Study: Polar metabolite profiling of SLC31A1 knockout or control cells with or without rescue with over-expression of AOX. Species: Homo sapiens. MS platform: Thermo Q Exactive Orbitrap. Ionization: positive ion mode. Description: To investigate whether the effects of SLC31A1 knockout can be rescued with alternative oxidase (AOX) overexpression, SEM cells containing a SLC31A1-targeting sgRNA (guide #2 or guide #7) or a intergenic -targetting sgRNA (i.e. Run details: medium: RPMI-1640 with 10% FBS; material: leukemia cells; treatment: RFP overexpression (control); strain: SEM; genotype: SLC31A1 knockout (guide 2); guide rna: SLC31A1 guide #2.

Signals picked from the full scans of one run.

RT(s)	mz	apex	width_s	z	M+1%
111	520.332	1.7e5	9	-	-
111	564.356	1.3e5	12	-	-
111	306.125	1.2e5	9	-	-
111	216.196	1.2e5	42	-	-
111	482.360	9.7e4	10	-	-
111	892.672	7.0e4	18	-	-
111	186.149	6.9e4	45	-	-
111	826.662	6.8e4	36	-	-
111	401.206	6.3e4	13	-	-
113	776.546	1.8e5	37	-	-
114	432.279	2.2e5	24	-	-
114	730.570	2.0e5	58	-	-
114	476.305	1.9e5	15	-	-
114	175.148	8.4e4	45	-	-
114	812.669	8.2e4	27	-	-
114	188.092	6.6e4	16	-	-
114	300.289	5.5e4	9	-	-
114	203.062	4.8e4	13	-	-
116	748.608	3.6e5	64	-	-
116	732.603	1.1e5	12	-	-
116	487.099	9.7e4	48	-	-
116	286.249	6.6e4	10	-	-
116	294.116	5.8e4	9	-	-
116	424.026	5.6e4	7	-	-
117	388.253	2.7e5	37	-	-
117	378.986	1.1e5	43	-	-
117	468.974	6.7e4	22	-	-
117	272.222	6.2e4	16	-	-
119	356.013	1.5e5	13	-	-
119	972.727	1.2e5	42	1	50
119	843.657	9.5e4	51	-	-
119	800.644	8.3e4	46	-	-
119	888.564	6.4e4	10	-	-
119	464.282	4.6e4	10	-	-
120	473.082	1.3e5	36	-	-
120	91.054	8.5e4	52	-	-
120	114.037	6.9e4	9	-	-
122	476.004	1.3e5	27	-	-
122	163.148	7.4e4	45	-	-
122	191.143	6.4e4	19	-	-
123	198.185	2.0e5	43	-	-
123	208.170	9.2e4	36	-	-
123	774.535	7.6e4	33	-	-
125	648.625	1.0e5	42	-	-
125	756.578	5.8e4	27	-	-
126	180.175	1.3e5	33	-	-
126	758.593	9.6e4	27	-	-
126	306.125	7.7e4	18	-	-
126	240.143	7.6e4	90	-	-
126	517.121	7.6e4	30	-	-
126	202.180	5.7e4	27	-	-
126	128.071	5.1e4	9	-	-
126	733.585	5.0e4	10	-	-
128	775.633	3.4e5	58	1	31
128	229.199	2.4e5	52	-	-
128	236.047	1.3e5	30	-	-
128	302.243	1.1e5	22	-	-
128	285.094	9.0e4	69	-	-
128	450.320	8.2e4	28	-	-
128	803.628	5.6e4	28	-	-
128	181.159	5.1e4	12	-	-
129	516.008	1.0e5	16	-	-
129	343.294	8.3e4	42	-	-
129	290.269	7.3e4	33	-	-
129	241.170	7.1e4	13	-	-
129	223.154	6.5e4	18	-	-
129	181.122	5.7e4	16	-	-
129	764.516	4.5e4	10	-	-
131	212.165	3.5e5	30	-	-
131	193.144	2.3e5	34	-	-
131	230.175	2.1e5	28	-	-
131	732.579	1.1e5	16	-	-
131	327.200	9.3e4	36	-	-
131	183.102	6.5e4	48	-	-
131	210.170	6.1e4	9	-	-
131	729.557	5.6e4	9	-	-
131	150.027	5.3e4	9	-	-
132	427.094	1.5e5	12	-	-
132	400.242	8.3e4	42	-	-
132	270.103	7.8e4	39	-	-
132	278.094	7.0e4	13	-	-
132	452.321	5.3e4	12	-	-
134	357.087	2.5e5	19	-	-
134	249.134	1.8e5	29	-	-
134	250.063	1.3e5	40	-	-
134	224.029	1.3e5	27	-	-
134	166.050	1.1e5	9	-	-
134	162.038	9.1e4	39	-	-
134	155.107	8.0e4	69	-	-
134	313.967	7.0e4	20	-	-
134	193.134	6.4e4	59	-	-
134	755.531	6.2e4	14	-	-
134	868.670	6.2e4	28	-	-
134	438.168	4.9e4	9	-	-
135	283.175	2.9e5	13	-	-
135	393.158	2.3e5	18	-	-
135	352.131	1.7e5	42	-	-
135	787.659	9.8e4	45	-	-
135	216.159	7.8e4	42	-	-
135	128.143	7.4e4	94	-	-
